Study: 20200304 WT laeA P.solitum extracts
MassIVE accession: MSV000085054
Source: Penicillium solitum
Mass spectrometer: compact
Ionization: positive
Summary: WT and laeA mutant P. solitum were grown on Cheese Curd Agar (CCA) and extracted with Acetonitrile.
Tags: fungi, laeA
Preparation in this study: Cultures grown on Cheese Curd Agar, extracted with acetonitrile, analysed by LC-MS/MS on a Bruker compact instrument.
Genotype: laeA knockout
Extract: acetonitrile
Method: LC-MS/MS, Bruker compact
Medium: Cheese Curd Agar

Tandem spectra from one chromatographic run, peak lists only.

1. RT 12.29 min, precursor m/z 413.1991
102.0570, 0.53
102.0914, 0.39
106.9512, 0.38
109.0979, 0.42
114.0360, 0.42
118.9864, 0.42
119.0844, 0.57
132.0309, 0.42
135.0524, 0.42
158.0155, 1.00
170.1335, 0.40
176.9839, 0.44
183.0392, 0.39
188.0292, 0.51
195.1469, 0.46
223.1327, 0.38
259.0554, 0.76
260.0942, 0.40
265.1216, 0.46
271.1669, 0.40
271.9197, 0.53
280.1465, 0.38
281.1405, 0.41
301.0769, 0.86
307.1863, 0.46
308.9781, 0.42
327.0281, 0.45
339.1657, 0.40
347.1770, 0.62
354.3483, 0.78
361.1895, 0.40
362.1229, 0.46
367.1658, 0.40
371.1774, 0.63
371.2386, 0.48
372.1909, 0.60

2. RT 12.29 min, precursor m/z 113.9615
99.9513, 0.53
100.9583, 0.89
100.9931, 0.67
101.9474, 0.58
102.9479, 0.26
102.9621, 0.31
103.9442, 0.77
104.9387, 0.65
105.9470, 0.38
107.9411, 1.00
109.9430, 0.44
111.9409, 0.51

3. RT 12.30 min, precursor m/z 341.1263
97.9692, 1.00
98.9655, 0.15
109.9850, 0.12
113.9732, 0.26
115.9794, 0.13
116.9733, 0.80
118.9720, 0.25
125.9867, 0.20
126.9709, 0.65
127.9955, 0.19
128.9612, 0.26
131.0014, 0.32
140.9928, 0.21
141.9531, 0.25
142.0060, 0.17
142.9638, 0.12
142.9963, 0.36
144.9915, 0.16
145.0182, 0.25
152.9902, 0.14
159.9629, 0.21
160.9914, 0.20
168.0374, 0.17
172.9850, 0.13
173.0088, 0.22
174.9879, 0.38
176.9865, 0.27
177.0046, 0.21
183.0503, 0.13
184.9857, 0.20
186.9933, 0.18
189.0099, 0.29
191.0108, 0.14
199.0012, 0.12
199.0235, 0.17
201.0013, 0.19

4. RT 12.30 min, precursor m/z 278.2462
95.0473, 0.20
95.0849, 0.77
97.0646, 0.23
98.0650, 0.10
100.0724, 0.12
101.9769, 0.11
105.0837, 0.22
107.0850, 0.45
109.0634, 0.13
109.1009, 1.00
109.1252, 0.11
110.0987, 0.12
114.0957, 0.11
121.1038, 0.18
121.9710, 0.16
123.0801, 0.11
123.1199, 0.23
131.0825, 0.11
135.0000, 0.11
135.1188, 0.35
146.9714, 0.11
148.1210, 0.15
149.0234, 0.97
149.1326, 0.15
150.0212, 0.13
151.0211, 0.23
151.1100, 0.12
158.1103, 0.12
166.9750, 0.11
189.9935, 0.13
194.0721, 0.11
219.9625, 0.13
221.0211, 0.10
240.9844, 0.10
258.9564, 0.10
265.0363, 0.11

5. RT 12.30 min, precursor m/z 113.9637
96.0098, 0.17
96.9723, 0.07
97.0821, 0.06
98.0082, 1.00
98.9972, 0.27
99.9479, 0.10
100.9588, 0.20
102.9544, 0.09
103.9468, 0.11
104.9521, 0.05
105.0140, 0.29
105.9451, 0.07
106.0127, 0.15
107.0120, 0.20
108.0106, 0.10
108.9612, 0.11
112.1159, 0.04

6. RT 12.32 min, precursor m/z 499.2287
150.9900, 0.06
171.0037, 0.04
171.0267, 0.06
181.0922, 0.05
181.1214, 0.03
189.0160, 0.08
203.0660, 0.07
207.0816, 0.03
221.0703, 0.05
221.9906, 0.03
222.0819, 0.03
227.9836, 0.03
230.8859, 0.03
254.0718, 0.04
259.0757, 0.04
286.0561, 0.04
301.1438, 0.26
313.1044, 0.17
314.1097, 0.06
332.3487, 0.03
333.1797, 0.03
336.7957, 0.05
369.0884, 0.10
369.3515, 0.03
385.4452, 0.03
420.0463, 0.04
421.7018, 0.03
425.2340, 1.00
426.2336, 0.28
427.2382, 0.04
449.8176, 0.03
475.2592, 0.03
481.2188, 0.20
482.2415, 0.09
482.2904, 0.03
497.3056, 0.05

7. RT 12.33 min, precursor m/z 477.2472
109.0632, 0.14
111.0811, 0.05
113.0181, 0.04
118.9812, 0.04
123.0801, 0.08
125.0950, 0.08
126.1008, 0.05
127.1101, 0.04
135.0805, 0.05
137.0959, 0.04
149.0238, 1.00
150.0298, 0.06
153.0906, 0.28
163.0738, 0.07
171.0349, 0.07
181.0852, 0.25
182.0862, 0.09
196.0914, 0.08
199.0980, 0.09
200.1058, 0.06
212.0960, 0.05
226.0828, 0.04
230.1201, 0.06
232.0705, 0.05
255.1140, 0.05
267.1568, 0.05
273.1416, 0.04
274.1287, 0.05
279.2076, 0.04
283.9887, 0.05
306.2879, 0.06
353.8242, 0.04
371.1472, 0.08
411.0168, 0.05
448.2368, 0.04
454.1660, 0.04

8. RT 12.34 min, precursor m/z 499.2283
98.9643, 0.05
149.0213, 0.06
151.9970, 0.05
165.1095, 0.06
181.0858, 0.05
189.0135, 0.07
189.0385, 0.09
221.0755, 0.10
221.1029, 0.06
223.0944, 0.07
226.0753, 0.05
256.1041, 0.05
274.0006, 0.05
283.1300, 0.04
301.1421, 0.23
302.1405, 0.08
303.1582, 0.09
313.1071, 0.28
316.1314, 0.05
320.1213, 0.05
327.1822, 0.04
336.0777, 0.05
339.1857, 0.04
351.1786, 0.05
355.1136, 0.05
369.0977, 0.14
389.7634, 0.04
425.2327, 1.00
426.2364, 0.30
427.2253, 0.06
480.1550, 0.06
481.2204, 0.48
482.2339, 0.15
482.3023, 0.04
496.8204, 0.04
499.2305, 0.13

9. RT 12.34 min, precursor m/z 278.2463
95.0851, 1.00
97.1011, 0.14
100.0757, 0.10
100.0855, 0.11
103.0526, 0.08
104.0602, 0.08
105.0692, 0.21
107.0867, 0.48
107.1114, 0.08
109.1000, 0.43
109.1219, 0.09
111.1179, 0.12
114.1061, 0.08
117.0597, 0.08
119.0883, 0.08
120.0838, 0.12
121.0282, 0.16
121.1016, 0.11
121.9698, 0.11
122.0995, 0.12
125.1005, 0.08
131.0406, 0.08
131.0849, 0.13
133.0972, 0.10
135.1225, 0.23
139.1177, 0.08
141.0161, 0.10
146.8909, 0.09
147.1314, 0.11
149.0245, 0.73
150.0275, 0.08
161.1332, 0.09
177.9794, 0.11
187.1490, 0.11
226.9043, 0.09
249.1133, 0.10

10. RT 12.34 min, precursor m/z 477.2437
107.0854, 0.13
109.0690, 0.09
122.0847, 0.08
123.0812, 0.07
125.0960, 0.38
129.0910, 0.10
133.0075, 0.07
135.0796, 0.15
149.0219, 1.00
150.0245, 0.10
153.0911, 0.30
155.1398, 0.08
163.0843, 0.12
181.0838, 0.26
182.1400, 0.10
187.0607, 0.08
199.0950, 0.17
219.0927, 0.08
225.9499, 0.09
231.0562, 0.09
257.1034, 0.08
268.1444, 0.07
274.0137, 0.07
287.6951, 0.09
306.2440, 0.08
312.0238, 0.08
316.9738, 0.07
319.0248, 0.09
323.0215, 0.08
324.1263, 0.10
363.1429, 0.07
411.0101, 0.08
431.1585, 0.09
436.2400, 0.08
445.7711, 0.09
449.1573, 0.09

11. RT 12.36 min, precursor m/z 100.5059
98.9346, 1.00
98.9619, 0.68

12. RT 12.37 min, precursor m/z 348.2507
95.0460, 0.09
95.0867, 0.17
96.9800, 0.10
119.0911, 0.16
120.0824, 1.00
121.0873, 0.17
128.9889, 0.11
132.9926, 0.09
144.9946, 0.10
146.9813, 0.12
148.1182, 0.10
149.0239, 0.19
151.0188, 0.16
153.0214, 0.10
159.9818, 0.09
163.1502, 0.15
170.0127, 0.10
173.0854, 0.10
174.1273, 0.09
181.0248, 0.11
183.0361, 0.10
186.0091, 0.12
197.0381, 0.15
199.0403, 0.10
201.0213, 0.12
201.8627, 0.11
205.1272, 0.12
223.0560, 0.12
228.0445, 0.11
228.0975, 0.14
241.0865, 0.13
256.8805, 0.11
279.1064, 0.10
281.9194, 0.14
282.1319, 0.09
301.1823, 0.09
